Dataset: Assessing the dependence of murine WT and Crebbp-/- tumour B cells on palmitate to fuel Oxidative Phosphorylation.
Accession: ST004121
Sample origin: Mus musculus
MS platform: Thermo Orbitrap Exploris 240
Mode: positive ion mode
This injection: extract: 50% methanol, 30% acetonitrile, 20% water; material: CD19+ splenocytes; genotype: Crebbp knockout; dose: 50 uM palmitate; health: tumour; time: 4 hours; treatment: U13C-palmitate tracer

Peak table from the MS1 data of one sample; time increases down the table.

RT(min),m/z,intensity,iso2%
1.69,613.866,1.3e5,-
1.70,212.090,9.3e5,-
1.70,382.201,7.5e5,-
1.70,276.181,5.5e5,-
1.70,282.201,5.2e5,-
1.70,222.113,4.4e5,-
1.70,212.104,3.5e5,-
1.70,867.341,2.2e5,-
1.70,212.052,1.7e5,-
1.70,212.080,1.6e5,-
1.70,236.168,1.5e5,-
1.70,225.207,7.6e4,-
1.72,212.089,9.5e5,-
1.72,214.099,8.9e5,-
1.72,213.092,3.1e5,-
1.72,291.640,2.3e5,-
1.72,401.195,1.4e5,-
1.72,316.162,1.4e5,-
1.73,339.621,3.1e5,-
1.73,193.095,2.5e5,-
1.73,425.179,1.9e5,-
1.73,152.047,1.5e5,-
1.73,251.054,1.4e5,-
1.73,386.378,1.2e5,-
1.73,139.050,5.7e4,-
1.75,656.253,8.9e5,13
1.75,212.100,8.7e5,-
1.75,214.102,2.4e5,-
1.75,123.040,1.7e5,-
1.75,156.081,1.4e5,-
1.75,212.139,1.4e5,-
1.75,212.054,1.4e5,-
1.75,212.113,1.3e5,-
1.75,235.077,9.0e4,-
1.75,405.173,8.8e4,-
1.75,255.232,8.3e4,-
1.75,614.368,7.7e4,-
1.76,172.097,1.1e6,-
1.76,323.175,1.2e5,-
1.76,154.044,9.9e4,-
1.76,656.755,7.9e4,-
1.78,250.051,1.2e6,-
1.78,216.066,2.7e5,-
1.78,74.096,1.7e5,-
1.78,120.066,1.4e5,-
1.78,275.091,1.2e5,-
1.80,550.709,2.0e5,-
1.80,144.982,1.4e5,-
1.80,445.667,1.1e5,-
1.80,158.096,1.1e5,-
1.80,252.049,8.4e4,-
1.80,114.055,7.0e4,-
1.80,126.103,6.8e4,-
1.80,186.222,6.0e4,-
1.81,315.159,1.1e6,-
1.81,461.139,1.9e5,-
1.81,427.154,1.1e5,-
1.81,256.059,1.1e5,-
1.81,271.227,5.5e4,-
1.83,192.138,1.0e6,-
1.83,291.069,1.1e5,-
1.83,317.154,6.0e4,-
1.84,172.097,9.9e5,-
1.84,371.316,3.0e5,-
1.84,186.132,1.7e5,-
1.84,219.142,1.3e5,-
1.84,450.194,1.2e5,-
1.84,388.342,1.2e5,-
1.84,240.109,9.1e4,-
1.84,236.081,6.8e4,-
1.84,314.306,5.7e4,-
1.86,261.088,1.7e5,-
1.87,218.139,3.6e5,-
1.87,812.544,7.8e4,-
1.87,220.145,7.7e4,-
1.87,212.076,7.6e4,-
1.87,237.196,6.2e4,-
1.87,199.169,5.8e4,-
1.87,299.258,5.3e4,-
1.89,419.316,9.2e4,-
1.89,206.139,8.7e4,-
1.89,472.176,6.1e4,-
1.89,116.071,5.3e4,-
1.90,344.228,1.2e5,-
1.90,195.123,1.2e5,-
1.90,686.573,9.6e4,-
1.90,482.361,7.9e4,-
1.90,526.377,7.3e4,-
1.90,240.142,5.9e4,-
1.90,286.274,5.8e4,-
1.92,172.097,1.0e6,-
1.92,498.346,1.3e5,-
1.92,621.311,9.0e4,-
1.92,788.544,8.5e4,-
1.92,388.254,8.2e4,-
1.92,838.561,8.1e4,-
1.92,170.118,7.2e4,-
1.92,242.175,6.7e4,-
1.92,825.644,6.0e4,-
1.95,239.106,7.9e5,-
1.95,110.060,1.2e5,-
1.95,613.866,8.3e4,-
1.97,181.026,5.6e5,-
1.97,198.053,2.5e5,-
1.97,134.081,1.7e5,-
1.97,372.319,9.6e4,-
1.97,342.170,6.8e4,-
1.97,271.165,5.5e4,-
1.98,74.060,7.3e5,-
1.98,103.087,7.1e5,-
1.98,98.071,6.5e5,-
1.98,101.071,2.4e5,-
1.98,96.045,1.8e5,-
1.98,166.975,6.5e4,-
1.98,812.655,6.0e4,-
2.00,467.147,7.3e4,-
2.00,129.066,5.4e4,-
2.01,298.097,8.6e5,-
2.01,509.185,2.1e5,-
2.01,202.107,8.8e4,-
2.01,161.092,6.8e4,-
2.01,227.200,6.6e4,-
2.01,136.062,6.4e4,-
2.03,188.092,1.3e5,-
2.03,170.092,9.0e4,-
2.03,98.060,7.2e4,-
2.03,139.050,5.4e4,-
2.04,396.216,1.0e5,-
2.06,212.098,8.0e5,-
2.06,212.104,1.5e5,-
2.06,333.335,5.7e4,-
2.07,434.039,5.9e4,-
2.15,332.331,1.9e5,-
2.23,170.081,6.3e4,-
2.24,304.300,6.1e4,-
2.26,98.071,8.2e5,-
2.26,103.087,8.1e5,-
2.26,74.060,7.7e5,-
2.26,101.071,3.2e5,-
2.26,405.200,2.3e5,-
2.26,185.117,5.7e4,-
2.29,425.362,8.2e4,-
2.30,239.164,6.4e4,-
2.37,286.238,7.7e4,-
2.37,237.185,5.7e4,-
2.38,267.195,5.8e4,-
2.40,332.149,1.3e5,-
2.41,103.087,6.7e5,-
2.41,265.107,5.7e4,-
2.43,301.293,8.2e4,-
2.43,251.091,6.3e4,-
2.44,137.107,4.4e5,-
2.44,151.123,1.7e5,-
2.44,227.164,1.3e5,-
2.44,229.199,1.1e5,-
2.44,421.233,8.5e4,-
2.44,149.060,7.3e4,-
2.44,300.253,6.5e4,-
2.44,239.201,6.2e4,-
2.46,257.150,5.0e5,-
2.47,74.060,4.2e5,-
2.47,269.211,1.4e5,-
2.47,269.247,7.7e4,-
2.49,300.290,5.0e5,-
2.49,332.186,2.0e5,-
2.49,172.133,1.2e5,-
2.49,282.279,1.2e5,-
2.49,215.128,1.1e5,-
2.49,241.216,8.4e4,-
2.50,316.343,1.1e5,-
2.50,331.202,1.1e5,-
2.50,161.103,7.8e4,-
2.52,536.166,6.6e5,-
2.52,719.629,2.3e5,-
2.52,288.144,1.7e5,-
2.52,255.196,1.3e5,-
2.52,370.186,1.1e5,-
2.52,408.368,9.3e4,-
2.52,686.201,9.2e4,-
2.52,250.209,8.2e4,-
2.52,734.679,7.9e4,-
2.52,163.098,7.7e4,-
2.52,272.222,7.6e4,-
2.52,570.458,6.8e4,-
2.54,178.159,4.8e5,-
2.54,813.685,4.5e5,-
2.54,401.248,3.1e5,-
2.54,165.147,2.7e5,-
2.54,611.185,1.8e5,-
2.54,343.154,1.5e5,-
2.54,170.096,1.3e5,-
2.54,266.233,1.1e5,-
2.54,315.123,1.1e5,-
2.54,297.243,1.0e5,-
2.54,360.181,1.0e5,-
2.54,380.337,9.4e4,-
2.54,211.169,8.2e4,-
2.54,298.274,7.9e4,-
2.54,452.395,7.8e4,-
2.54,258.206,7.5e4,-
2.54,689.560,6.6e4,-
2.54,675.544,6.6e4,-
2.54,136.100,6.4e4,-
2.54,759.223,5.8e4,-
2.54,230.118,5.8e4,-
2.54,148.112,5.5e4,-
2.55,124.087,1.2e6,-
2.55,101.071,8.3e5,-
2.55,130.086,6.7e5,-
2.55,735.683,3.0e5,-
2.55,83.060,2.2e5,-
2.55,388.197,2.2e5,-
2.55,99.055,2.1e5,-
2.55,251.103,1.5e5,-
2.55,438.379,1.5e5,-
2.55,701.560,1.4e5,-
2.55,612.181,1.3e5,-
2.55,232.112,1.2e5,-
2.55,137.082,1.0e5,-
2.55,482.405,9.7e4,-
2.55,251.185,9.4e4,-
2.55,243.149,7.8e4,-
2.55,78.175,7.7e4,-
2.55,117.066,7.6e4,-
2.55,87.055,7.3e4,-
2.55,336.311,7.2e4,-
2.55,211.133,7.0e4,-
2.55,344.228,6.9e4,-
2.55,785.653,6.7e4,-
2.55,179.064,6.0e4,-
2.57,103.087,1.1e6,-
2.57,249.206,5.9e5,-
2.57,110.071,4.4e5,-
2.57,811.669,3.6e5,-
2.57,125.082,2.8e5,-
2.57,174.128,2.5e5,-
2.57,90.055,2.3e5,-
2.57,97.076,2.1e5,-
2.57,424.363,9.4e4,-
2.57,195.138,9.2e4,-
2.57,492.187,8.6e4,-
2.57,720.633,8.3e4,-
2.57,178.109,7.4e4,-
2.57,494.361,7.2e4,-
2.57,207.149,6.2e4,-
2.57,309.227,6.0e4,-
2.57,430.380,5.3e4,-
2.58,123.092,6.4e5,-
2.58,221.170,5.8e5,-
2.58,365.207,4.7e5,-
2.58,195.123,3.7e5,-
2.58,814.689,2.4e5,-
2.58,240.171,2.2e5,-
2.58,428.373,2.1e5,-
2.58,110.060,2.1e5,-
2.58,384.221,2.1e5,-
2.58,336.181,2.0e5,-
2.58,538.162,2.0e5,-
2.58,165.102,1.8e5,-
2.58,254.150,1.7e5,-
2.58,394.353,1.6e5,-
2.58,685.204,1.5e5,-
2.58,162.105,1.4e5,-
2.58,146.084,1.4e5,-
2.58,272.258,1.4e5,-
2.58,265.118,1.4e5,-
2.58,239.149,1.4e5,-
2.58,350.327,1.3e5,-
2.58,312.326,1.0e5,-
2.58,198.128,9.2e4,-
2.58,133.076,8.5e4,-
2.58,238.092,8.3e4,-
2.58,314.269,8.1e4,-
2.58,468.390,7.9e4,-
2.58,478.171,7.6e4,-
2.58,225.185,7.1e4,-
2.58,388.254,7.0e4,-
2.58,405.223,6.5e4,-
2.58,197.154,6.4e4,-
2.58,213.185,6.2e4,-
2.58,331.187,5.3e4,-
2.60,302.305,1.2e6,-
2.60,372.311,1.1e6,-
2.60,454.293,9.2e5,-
2.60,512.394,8.8e5,-
2.60,226.180,8.7e5,-
2.60,313.176,8.3e5,-
2.60,518.322,6.8e5,-
2.60,707.428,6.8e5,-
2.60,508.376,6.6e5,-
2.60,438.298,5.9e5,-
2.60,168.123,5.9e5,-
2.60,318.359,5.8e5,-
2.60,546.354,5.6e5,-
2.60,371.327,5.3e5,-
2.60,466.329,5.3e5,-
2.60,735.460,5.1e5,-
2.60,426.358,4.6e5,-
2.60,480.345,4.4e5,-
2.60,398.327,3.9e5,-
2.60,386.358,3.9e5,-
2.60,193.134,3.6e5,-
2.60,494.324,3.5e5,-
2.60,124.087,3.2e5,-
2.60,86.097,3.1e5,-
2.60,480.309,3.0e5,-
2.60,520.341,2.6e5,-
2.60,538.387,2.3e5,-
2.60,162.128,2.2e5,-
2.60,272.113,1.7e5,-
2.60,144.982,1.6e5,-
2.60,111.055,1.5e5,-
2.60,574.318,1.5e5,-
2.60,302.139,1.5e5,-
2.60,241.180,1.4e5,-
2.60,181.134,1.3e5,-
2.60,212.143,1.3e5,-
2.60,213.149,1.2e5,-
2.60,104.107,1.1e5,-
2.60,294.134,1.1e5,-
2.60,758.222,1.0e5,-
2.60,199.133,9.8e4,-
2.60,189.139,9.7e4,-
2.60,82.053,9.2e4,-
2.60,258.153,8.0e4,-
2.60,283.227,7.6e4,-
2.60,109.076,7.4e4,-
2.60,364.342,6.3e4,-
2.60,285.206,5.4e4,-
2.61,206.139,1.2e6,-
2.61,202.180,1.1e6,-
2.61,134.081,1.0e6,-
2.61,174.055,9.6e5,-
2.61,262.144,9.2e5,-
2.61,394.190,8.6e5,-
2.61,170.118,7.2e5,-
2.61,210.079,7.0e5,-
2.61,217.155,6.2e5,-
2.61,162.058,6.1e5,-
2.61,265.166,5.7e5,-
2.61,214.253,5.2e5,-
2.61,315.264,4.7e5,-
2.61,176.074,4.5e5,-
2.61,232.118,4.4e5,-
2.61,188.128,4.0e5,-
2.61,261.121,3.9e5,-
2.61,229.155,3.8e5,-
2.61,260.128,3.7e5,-
2.61,288.217,3.7e5,-
2.61,314.180,3.6e5,-
2.61,183.102,3.1e5,-
2.61,189.123,3.0e5,-
2.61,237.123,3.0e5,-
2.61,316.285,3.0e5,-
2.61,309.181,2.8e5,-
2.61,126.091,2.8e5,-
2.61,226.107,2.8e5,-
2.61,201.112,2.6e5,-
2.61,180.102,2.5e5,-
2.61,225.123,2.5e5,-
2.61,256.166,2.3e5,-
2.61,202.107,2.3e5,-
2.61,297.160,2.3e5,-
2.61,212.164,2.2e5,-
2.61,251.139,2.2e5,-
2.61,286.201,2.2e5,-
2.61,295.165,2.1e5,-
2.61,244.133,2.1e5,-
2.61,392.192,2.1e5,-
2.61,342.202,2.0e5,-
2.61,157.097,2.0e5,-
2.61,198.112,2.0e5,-
2.61,227.139,1.9e5,-
2.61,224.128,1.8e5,-
2.61,216.159,1.8e5,-
2.61,230.175,1.8e5,-
2.61,112.076,1.8e5,-
2.61,215.093,1.7e5,-
2.61,219.174,1.5e5,-
2.61,284.295,1.5e5,-
2.61,209.128,1.5e5,-
2.61,399.213,1.5e5,-
2.61,166.086,1.4e5,-
2.61,136.062,1.4e5,-
2.61,214.107,1.3e5,-
2.61,246.134,1.3e5,-
2.61,299.160,1.2e5,-
2.61,272.186,1.2e5,-
2.61,184.097,1.2e5,-
2.61,300.144,1.2e5,-
2.61,207.065,1.2e5,-
2.61,142.086,1.1e5,-
2.61,226.159,1.1e5,-
2.61,329.280,1.0e5,-
2.61,216.123,1.0e5,-
2.61,330.264,9.7e4,-
2.61,283.165,9.6e4,-
2.61,217.107,9.5e4,-
2.61,167.118,9.0e4,-
2.61,226.994,8.9e4,-
